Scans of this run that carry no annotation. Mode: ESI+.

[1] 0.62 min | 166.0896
pk 77.0392 8; pk 79.0543 7; pk 91.0589 12; pk 93.0703 14; pk 95.0484 19; pk 103.0542 95; pk 104.0571 17; pk 105.0480 15; pk 120.0811 100; pk 121.0858 7

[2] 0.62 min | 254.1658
pk 98.0546 8; pk 150.0953 10; pk 155.0813 8; pk 161.0918 8; pk 167.1206 34; pk 167.9180 10; pk 169.1344 6; pk 195.1135 100; pk 196.1215 5; pk 214.1473 7

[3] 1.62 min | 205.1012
pk 115.0542 39; pk 117.0628 22; pk 118.0670 67; pk 119.0698 26; pk 142.0670 24; pk 143.0752 62; pk 144.0785 26; pk 146.0616 100; pk 159.0906 33; pk 170.0600 35

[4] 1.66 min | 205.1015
pk 115.0571 54; pk 117.0572 20; pk 118.0660 91; pk 143.0728 54; pk 144.0795 26; pk 145.0862 18; pk 146.0613 100; pk 159.0919 17; pk 170.0618 18; pk 188.0734 26

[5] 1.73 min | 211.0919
pk 140.0495 5; pk 144.0683 5; pk 153.0641 6; pk 168.0695 100; pk 169.0717 10; pk 179.0624 6; pk 182.0811 26; pk 183.0928 52; pk 196.0685 47; pk 197.0702 18

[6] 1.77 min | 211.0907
pk 124.1091 5; pk 140.0495 8; pk 168.0685 100; pk 169.0724 12; pk 182.0854 7; pk 183.0915 56; pk 184.0920 5; pk 196.0626 38; pk 197.0694 14; pk 211.0868 83

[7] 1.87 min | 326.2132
pk 86.0975 22; pk 116.0700 27; pk 146.0253 8; pk 157.0559 8; pk 159.0593 8; pk 191.0439 7; pk 213.1229 100; pk 214.1317 9; pk 229.1350 7; pk 245.1062 8

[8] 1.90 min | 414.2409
pk 86.0956 18; pk 116.0701 24; pk 130.0502 25; pk 143.1191 12; pk 147.0759 29; pk 171.1505 14; pk 213.1230 65; pk 227.1031 10; pk 244.1286 100; pk 245.1317 13

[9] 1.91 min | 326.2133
pk 70.0632 9; pk 115.0903 10; pk 116.0703 23; pk 146.0257 21; pk 185.1701 10; pk 213.1244 100; pk 214.1269 22; pk 229.1562 16; pk 255.1471 9; pk 322.1786 10

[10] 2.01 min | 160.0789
pk 77.0346 7; pk 91.0522 11; pk 94.0630 6; pk 105.0421 5; pk 117.0561 10; pk 130.0728 4; pk 132.0430 6; pk 144.0452 6; pk 145.0533 4; pk 160.0777 100

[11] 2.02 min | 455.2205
pk 84.0460 20; pk 139.0930 17; pk 167.0768 20; pk 209.1310 15; pk 211.1453 15; pk 213.0856 52; pk 215.1401 100; pk 226.0812 17; pk 244.1299 24; pk 245.1174 32

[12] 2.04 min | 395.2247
pk 110.0724 100; pk 155.0950 57; pk 199.1087 23; pk 217.1199 21; pk 221.1053 17; pk 249.1023 14; pk 266.1266 72; pk 267.1295 11; pk 314.1825 13; pk 363.1838 14

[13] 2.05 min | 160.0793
pk 77.0403 6; pk 79.0561 2; pk 105.0422 7; pk 115.0494 2; pk 117.0592 17; pk 118.0657 8; pk 130.0742 2; pk 132.0692 5; pk 142.0631 3; pk 160.0761 100

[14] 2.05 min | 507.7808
pk 199.1082 24; pk 217.1207 100; pk 266.1249 50; pk 286.1430 27; pk 314.1685 53; pk 363.1784 31; pk 473.2376 37; pk 474.2006 29; pk 476.2616 30; pk 491.2558 34

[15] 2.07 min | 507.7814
pk 110.0744 29; pk 191.0838 53; pk 217.1189 100; pk 235.1217 29; pk 266.1270 64; pk 314.1755 91; pk 345.1703 31; pk 346.1485 31; pk 363.1745 38; pk 474.2091 38

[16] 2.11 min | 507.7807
pk 110.0720 35; pk 208.1109 23; pk 217.1198 100; pk 218.1214 27; pk 266.1249 28; pk 314.1703 46; pk 345.1687 25; pk 346.1547 22; pk 363.1788 41; pk 474.2158 28

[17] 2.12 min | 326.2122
pk 70.0669 47; pk 86.0980 30; pk 146.0262 20; pk 183.1478 62; pk 208.1144 20; pk 213.1226 26; pk 215.1357 41; pk 217.1155 17; pk 229.1563 100; pk 322.1827 21

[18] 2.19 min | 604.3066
pk 169.1358 48; pk 197.1298 41; pk 227.1060 46; pk 229.1515 27; pk 244.1299 100; pk 245.1117 30; pk 261.1251 54; pk 326.1709 78; pk 360.1941 44; pk 489.2302 50

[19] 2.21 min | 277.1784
pk 70.0661 68; pk 84.0463 54; pk 86.0972 58; pk 130.0516 57; pk 169.1346 84; pk 183.1524 100; pk 197.1320 36; pk 211.1464 98; pk 227.1050 55; pk 244.1289 42

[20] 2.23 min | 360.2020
pk 84.0814 12; pk 104.0536 14; pk 159.0926 7; pk 184.1611 7; pk 201.1084 8; pk 202.1305 7; pk 219.1492 8; pk 229.1560 100; pk 247.1179 8; pk 263.1389 7

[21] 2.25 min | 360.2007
pk 70.0652 19; pk 86.0982 6; pk 104.0542 5; pk 120.0774 5; pk 158.1215 4; pk 181.0904 4; pk 217.1322 8; pk 229.1554 100; pk 230.1613 11; pk 263.1448 10

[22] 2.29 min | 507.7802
pk 110.0713 40; pk 208.1105 35; pk 217.1207 100; pk 266.1320 30; pk 295.1657 22; pk 314.1721 61; pk 363.1779 54; pk 446.2161 24; pk 474.2181 24; pk 476.2178 24

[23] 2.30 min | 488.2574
pk 120.0842 26; pk 147.0781 27; pk 183.1443 24; pk 211.1387 21; pk 217.1347 52; pk 218.1398 25; pk 244.1327 40; pk 245.1219 53; pk 341.1821 100; pk 342.1872 29

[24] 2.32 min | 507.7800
pk 110.0754 22; pk 217.1182 100; pk 237.1167 22; pk 266.1252 38; pk 314.1774 72; pk 345.1801 33; pk 346.1555 46; pk 363.1827 52; pk 474.2168 50; pk 476.2632 23

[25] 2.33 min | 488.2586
pk 70.0644 10; pk 98.0613 8; pk 120.0842 20; pk 147.0799 12; pk 217.1358 61; pk 233.1310 13; pk 244.1313 100; pk 245.1267 28; pk 341.1859 54; pk 342.1866 10

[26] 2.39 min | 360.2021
pk 70.0673 13; pk 104.0519 7; pk 201.1229 9; pk 205.1047 7; pk 215.1384 10; pk 217.1292 18; pk 218.1249 7; pk 229.1565 100; pk 230.1531 8; pk 263.1440 9

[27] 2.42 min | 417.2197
pk 70.0673 8; pk 116.0728 9; pk 120.0815 24; pk 127.0878 69; pk 128.0759 8; pk 155.0829 100; pk 156.0819 11; pk 217.1385 10; pk 263.1371 7; pk 302.1409 8

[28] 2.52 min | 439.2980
pk 70.0640 8; pk 86.0967 14; pk 183.1492 33; pk 184.1534 7; pk 195.1129 9; pk 211.1461 41; pk 229.1559 100; pk 230.1593 8; pk 326.2096 78; pk 327.2132 13

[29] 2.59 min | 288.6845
pk 86.0978 10; pk 95.0611 13; pk 110.0721 100; pk 165.0646 6; pk 178.1337 67; pk 206.1275 8; pk 223.1595 47; pk 224.1570 18; pk 234.1200 7; pk 251.1477 22

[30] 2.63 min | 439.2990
pk 70.0660 11; pk 86.0971 15; pk 116.0721 9; pk 183.1516 96; pk 184.1535 10; pk 211.1460 100; pk 212.1483 8; pk 229.1559 35; pk 324.2309 6; pk 326.2102 15

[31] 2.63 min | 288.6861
pk 70.0649 9; pk 110.0729 100; pk 111.0805 5; pk 116.0738 11; pk 122.0738 5; pk 178.1346 53; pk 206.1256 7; pk 223.1582 69; pk 224.1566 15; pk 251.1515 22

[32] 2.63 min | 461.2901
pk 70.0632 6; pk 169.1318 11; pk 197.1279 14; pk 261.1284 5; pk 263.1409 100; pk 264.1442 19; pk 360.1953 42; pk 361.1907 9; pk 362.1921 5; pk 364.2226 7

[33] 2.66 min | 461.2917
pk 148.0821 12; pk 156.0677 12; pk 181.1027 20; pk 183.1537 12; pk 187.0873 12; pk 195.1189 12; pk 251.1465 14; pk 263.1380 100; pk 264.1377 18; pk 360.1918 64

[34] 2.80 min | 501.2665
pk 70.0669 15; pk 155.0811 37; pk 183.1530 27; pk 213.0874 40; pk 230.1134 100; pk 233.1274 19; pk 252.1359 14; pk 261.1228 23; pk 337.2274 35; pk 365.2185 23

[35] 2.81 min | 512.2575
pk 70.0637 28; pk 136.0770 67; pk 183.1501 36; pk 217.1315 100; pk 218.1385 27; pk 231.1221 23; pk 233.1297 48; pk 359.2175 26; pk 501.2537 25; pk 502.2571 35

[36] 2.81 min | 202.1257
pk 158.0628 16; pk 159.0690 100; pk 160.0712 25; pk 161.0747 9; pk 168.0756 8; pk 172.0740 6; pk 185.1048 6; pk 186.0861 7; pk 200.1034 9; pk 202.1238 71

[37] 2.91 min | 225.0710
pk 128.0527 7; pk 129.0573 7; pk 152.0506 19; pk 154.1545 7; pk 155.0422 8; pk 178.0277 8; pk 179.0618 100; pk 180.0651 35; pk 207.0579 42; pk 225.0708 18

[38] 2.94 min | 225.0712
pk 69.0518 5; pk 128.0527 5; pk 152.0504 6; pk 153.0564 7; pk 179.0587 100; pk 180.0665 12; pk 197.0799 6; pk 207.0517 43; pk 208.0579 10; pk 225.0690 10

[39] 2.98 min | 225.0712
pk 120.0388 6; pk 125.0341 6; pk 179.0604 100; pk 180.0672 28; pk 181.0802 6; pk 197.0764 9; pk 198.0636 5; pk 207.0605 21; pk 208.0603 7; pk 209.1039 4

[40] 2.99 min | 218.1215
pk 130.0660 22; pk 158.0617 29; pk 159.0693 100; pk 160.0828 20; pk 162.0566 29; pk 175.0644 29; pk 186.0933 44; pk 187.0874 14; pk 200.1052 14; pk 218.1180 55

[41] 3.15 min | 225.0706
pk 93.0334 7; pk 154.0433 7; pk 156.9604 6; pk 159.0677 7; pk 179.0611 100; pk 180.0623 19; pk 181.0764 9; pk 197.0685 12; pk 207.0563 31; pk 208.0599 11

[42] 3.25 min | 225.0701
pk 152.0603 10; pk 153.0535 4; pk 154.0593 5; pk 178.0360 5; pk 179.0607 100; pk 180.0633 16; pk 181.0821 5; pk 197.0688 6; pk 207.0561 45; pk 225.0705 15

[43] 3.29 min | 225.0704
pk 116.9788 5; pk 152.0468 11; pk 153.0462 8; pk 170.0597 6; pk 179.0614 100; pk 180.0654 49; pk 184.0742 5; pk 207.0557 45; pk 208.0635 7; pk 225.0685 19

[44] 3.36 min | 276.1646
pk 111.0311 9; pk 158.0641 8; pk 159.0694 15; pk 175.0621 10; pk 176.0649 10; pk 183.0725 14; pk 186.0687 9; pk 202.0975 11; pk 258.1506 100; pk 259.1567 18

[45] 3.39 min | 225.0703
pk 152.0515 8; pk 179.0607 100; pk 180.0675 17; pk 197.0742 6; pk 207.0555 36; pk 208.0614 4

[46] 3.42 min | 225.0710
pk 152.0510 6; pk 153.0474 6; pk 170.0629 6; pk 179.0617 100; pk 180.0643 22; pk 197.0717 5; pk 207.0576 31; pk 208.0575 6; pk 225.0674 13

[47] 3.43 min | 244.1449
pk 110.0928 13; pk 158.0615 16; pk 159.0667 100; pk 160.0744 24; pk 162.0549 19; pk 172.0774 20; pk 184.0744 33; pk 185.0805 30; pk 202.1303 12; pk 212.1050 13

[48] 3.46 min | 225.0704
pk 152.0488 15; pk 153.0534 6; pk 170.0658 5; pk 177.0681 5; pk 179.0616 100; pk 180.0666 32; pk 197.0760 6; pk 207.0533 28; pk 208.0597 8; pk 225.0697 19

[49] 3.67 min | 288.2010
pk 159.0694 55; pk 172.0775 22; pk 176.0601 12; pk 184.0756 19; pk 185.0787 15; pk 186.0625 13; pk 188.0723 19; pk 198.0916 31; pk 286.1826 31; pk 288.1987 100

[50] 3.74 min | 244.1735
pk 130.0688 3; pk 157.0329 3; pk 159.0666 43; pk 160.0702 12; pk 172.0754 34; pk 175.0721 3; pk 184.0753 17; pk 185.0819 17; pk 242.1531 11; pk 244.1701 100

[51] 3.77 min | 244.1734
pk 145.9799 4; pk 159.0689 52; pk 160.0729 9; pk 172.0792 17; pk 173.0795 4; pk 175.0602 7; pk 184.0757 11; pk 199.0967 7; pk 242.1592 21; pk 244.1703 100

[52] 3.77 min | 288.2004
pk 158.0585 8; pk 159.0688 52; pk 160.0739 9; pk 172.0755 11; pk 175.0672 8; pk 184.0761 21; pk 198.0902 13; pk 270.1880 100; pk 271.1891 20; pk 286.1839 12

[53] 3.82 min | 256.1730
pk 130.0659 18; pk 159.0714 39; pk 162.0550 19; pk 172.0762 31; pk 175.0605 29; pk 183.0688 36; pk 184.0744 70; pk 185.0866 22; pk 198.0941 100; pk 212.1079 36

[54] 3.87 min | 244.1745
pk 159.0692 52; pk 160.0730 8; pk 172.0765 18; pk 173.0807 5; pk 184.0756 4; pk 185.0834 3; pk 242.1518 4; pk 244.1715 100

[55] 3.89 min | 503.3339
pk 244.1688 100; pk 245.1702 12; pk 260.1629 41

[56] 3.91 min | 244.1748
pk 120.0804 2; pk 146.0619 2; pk 159.0684 48; pk 160.0756 7; pk 172.0784 17; pk 173.0806 5; pk 175.0650 4; pk 186.0591 4; pk 242.1517 3; pk 244.1713 100

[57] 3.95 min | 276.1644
pk 146.0606 13; pk 147.0702 22; pk 159.0693 29; pk 175.0638 100; pk 176.0670 10; pk 188.0764 16; pk 202.0864 16; pk 212.0173 9; pk 274.1823 82; pk 276.1611 20

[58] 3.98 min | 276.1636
pk 146.0622 14; pk 147.0724 9; pk 159.0719 13; pk 173.0830 10; pk 175.0636 82; pk 176.0644 14; pk 202.0880 11; pk 273.2087 15; pk 274.1844 100; pk 276.1605 16

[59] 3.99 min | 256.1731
pk 146.0574 24; pk 147.0697 35; pk 159.0699 48; pk 172.0785 26; pk 174.0602 28; pk 175.0622 38; pk 176.0692 14; pk 184.0750 35; pk 186.0593 100; pk 188.0706 24

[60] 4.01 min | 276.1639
pk 146.0604 17; pk 159.0676 33; pk 160.0724 11; pk 172.0811 17; pk 175.0627 100; pk 186.0932 13; pk 188.0744 23; pk 273.2047 27; pk 274.1825 77; pk 276.1668 25

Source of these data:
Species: Pseudomonas aeruginosa
MS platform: microTOF LC
Extract: ethyl acetate/methanol
Genotype: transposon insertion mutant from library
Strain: PA14
Study: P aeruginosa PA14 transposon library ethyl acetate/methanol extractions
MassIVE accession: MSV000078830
